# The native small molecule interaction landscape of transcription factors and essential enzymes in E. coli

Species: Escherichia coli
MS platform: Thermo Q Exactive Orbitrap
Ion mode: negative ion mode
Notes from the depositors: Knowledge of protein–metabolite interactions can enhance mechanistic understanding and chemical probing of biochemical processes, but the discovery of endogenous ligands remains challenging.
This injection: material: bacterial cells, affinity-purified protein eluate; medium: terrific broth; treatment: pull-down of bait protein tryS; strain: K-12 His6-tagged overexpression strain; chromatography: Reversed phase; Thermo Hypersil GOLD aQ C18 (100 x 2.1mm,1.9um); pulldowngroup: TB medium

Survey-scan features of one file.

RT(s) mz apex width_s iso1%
57 372.768 5.8e5 4 -
57 432.723 5.7e5 4 -
57 318.803 5.6e5 4 -
57 376.762 5.5e5 4 -
57 255.878 5.2e5 4 -
57 434.721 5.0e5 4 -
57 257.875 4.9e5 5 -
57 187.097 4.6e5 8 -
57 354.802 3.7e5 6 -
57 430.726 3.3e5 4 -
57 215.885 3.0e5 4 -
57 159.065 2.8e5 11 -
57 171.065 2.8e5 7 -
57 472.716 2.7e5 4 -
57 173.081 2.1e5 7 -
57 228.124 1.4e5 6 -
58 144.964 2.8e6 6 -
58 233.103 1.7e6 7 10
58 263.891 1.3e6 5 -
58 198.892 1.2e6 5 -
58 238.885 8.5e5 5 -
58 200.889 8.4e5 5 -
58 296.843 7.9e5 4 -
58 304.857 7.8e5 8 -
58 298.840 7.0e5 4 -
58 306.854 5.8e5 7 -
58 240.882 5.7e5 7 -
58 362.815 5.0e5 6 -
58 140.933 4.6e5 6 -
58 253.072 4.0e5 8 -
58 158.943 3.6e5 6 -
58 142.948 2.9e5 5 -
58 126.091 2.6e5 7 -
58 277.129 2.3e5 5 -
58 151.039 2.2e5 9 -
58 152.034 2.2e5 6 -
58 110.035 2.0e5 6 -
58 131.070 1.7e5 7 -
58 215.092 1.6e5 7 -
58 117.054 1.5e5 8 -
58 142.930 1.5e5 7 -
60 245.925 2.0e6 6 -
60 205.932 2.0e6 5 -
60 311.897 1.6e6 6 -
60 180.925 1.5e6 6 -
60 351.889 1.5e6 5 -
60 270.932 1.4e6 5 -
60 376.896 9.3e5 5 -
60 310.924 9.0e5 5 -
60 246.898 8.7e5 7 -
60 416.888 8.6e5 5 -
60 208.921 8.4e5 6 -
60 273.920 7.7e5 5 -
60 220.918 7.4e5 8 -
60 247.922 7.0e5 6 -
60 123.901 6.8e5 8 -
60 248.913 6.8e5 6 -
60 314.886 6.8e5 5 -
60 207.929 6.6e5 5 -
60 344.849 5.8e5 5 -
60 354.878 5.3e5 6 -
60 182.922 5.1e5 6 -
60 313.894 4.8e5 5 -
60 353.886 4.8e5 5 -
60 379.884 4.5e5 5 -
60 419.877 4.3e5 5 -
60 248.895 2.6e5 5 -
60 125.899 2.5e5 6 -
61 212.972 3.1e6 9 -
61 107.007 2.5e6 8 -
61 286.890 1.6e6 7 -
61 277.972 1.3e6 8 -
61 352.862 1.3e6 20 -
61 317.964 1.3e6 7 -
61 280.960 1.0e6 7 -
61 417.861 9.8e5 6 -
61 564.790 8.1e5 7 -
61 121.028 7.9e5 13 -
61 458.826 7.9e5 20 -
61 392.854 7.7e5 20 -
61 320.953 6.8e5 8 -
61 498.819 6.6e5 7 -
61 218.949 6.5e5 13 -
61 229.977 6.3e5 10 -
61 670.755 6.1e5 6 -
61 710.747 5.8e5 7 -
61 109.996 5.8e5 7 -
61 523.825 5.7e5 6 -
61 112.984 5.7e5 14 -
61 457.854 5.6e5 6 -
61 776.719 5.6e5 6 -
61 288.887 4.9e5 17 -
61 182.988 4.8e5 13 -
61 118.950 4.7e5 7 -
61 563.818 4.5e5 6 -
61 354.859 4.1e5 8 -
61 604.783 3.9e5 8 -
61 629.790 3.9e5 7 -
61 669.782 3.8e5 5 -
61 816.711 3.6e5 7 -
61 283.949 3.6e5 8 -
61 448.935 3.3e5 5 -
61 420.850 3.2e5 6 -
61 841.719 3.1e5 9 -
61 232.965 3.1e5 10 -
61 451.924 3.0e5 5 -
61 382.963 3.0e5 6 -
61 419.858 3.0e5 5 -
61 342.971 2.8e5 5 -
61 212.000 2.7e5 5 -
61 294.976 2.6e5 6 -
61 323.941 2.5e5 6 -
61 394.851 2.5e5 21 -
61 198.983 2.2e5 6 -
61 152.977 2.1e5 5 -
61 334.969 2.1e5 5 -
62 252.965 4.5e6 9 -
62 318.937 4.0e6 9 -
62 255.954 2.6e6 10 -
62 215.961 2.0e6 10 -
62 423.929 1.6e6 8 -
62 383.936 1.2e6 8 -
62 426.917 1.1e6 9 -
62 489.900 8.6e5 7 -
62 386.925 8.2e5 9 -
62 269.969 7.3e5 10 -
62 168.972 7.2e5 27 -
62 147.973 7.0e5 12 -
62 258.942 5.8e5 15 -
62 335.941 5.5e5 10 -
62 988.646 4.8e5 6 -
62 595.865 4.7e5 7 -
62 735.755 4.3e5 7 -
62 488.928 4.3e5 7 -
62 491.917 3.5e5 7 -
62 338.929 3.3e5 10 -
62 429.905 3.2e5 9 -
62 1134.602 3.1e5 9 -
62 389.913 3.1e5 8 -
62 400.940 2.5e5 5 -
62 635.858 2.4e5 6 -
62 460.824 2.3e5 5 -
62 728.751 2.1e5 10 -
62 557.888 2.0e5 5 -
62 125.991 2.0e5 7 -
62 554.900 1.8e5 5 -
62 165.076 1.5e5 12 -
63 358.930 3.9e6 9 -
63 424.901 3.1e6 8 -
63 530.866 1.7e6 9 -
63 398.922 7.7e5 9 -
63 324.914 7.4e5 13 -
63 492.889 7.1e5 8 -
63 694.757 7.0e5 14 49
63 641.775 6.9e5 14 43
63 747.740 6.9e5 12 42
63 714.753 6.3e5 13 49
63 767.735 6.0e5 13 38
63 529.893 6.0e5 8 -
63 742.795 5.9e5 8 -
63 375.934 5.2e5 9 -
63 292.958 5.1e5 10 -
63 800.722 4.6e5 13 69
63 532.882 4.5e5 9 -
63 598.853 4.2e5 7 -
63 184.097 4.1e5 12 -
63 469.171 4.1e5 6 -
63 463.921 3.7e5 7 -
63 853.703 3.1e5 13 69
63 781.733 2.8e5 6 -
63 242.176 2.8e5 8 -
63 272.958 2.7e5 13 -
63 638.847 2.6e5 7 -
63 440.933 2.6e5 7 -
63 1032.645 2.5e5 9 -
63 780.238 2.3e5 6 -
63 556.806 2.1e5 14 -
63 704.817 2.0e5 6 -
63 241.974 1.9e5 5 -
63 506.904 1.8e5 6 -
63 466.910 1.7e5 5 -
63 250.108 1.7e5 7 -
64 135.044 1.1e7 9 8
64 464.894 2.3e6 9 -
64 321.925 2.2e6 10 -
64 361.918 2.1e6 9 -
64 143.106 1.7e6 10 -
64 570.858 1.2e6 8 -
64 157.122 1.1e6 17 -
64 636.830 9.7e5 8 -
64 171.138 9.5e5 16 -
64 573.847 8.4e5 9 -
64 676.823 6.5e5 8 -
64 661.771 6.1e5 14 38
64 848.759 5.9e5 8 -
64 441.906 5.3e5 9 -
64 820.717 4.7e5 12 -
64 438.914 4.1e5 8 -
64 608.789 4.1e5 14 -
64 926.681 3.3e5 12 -
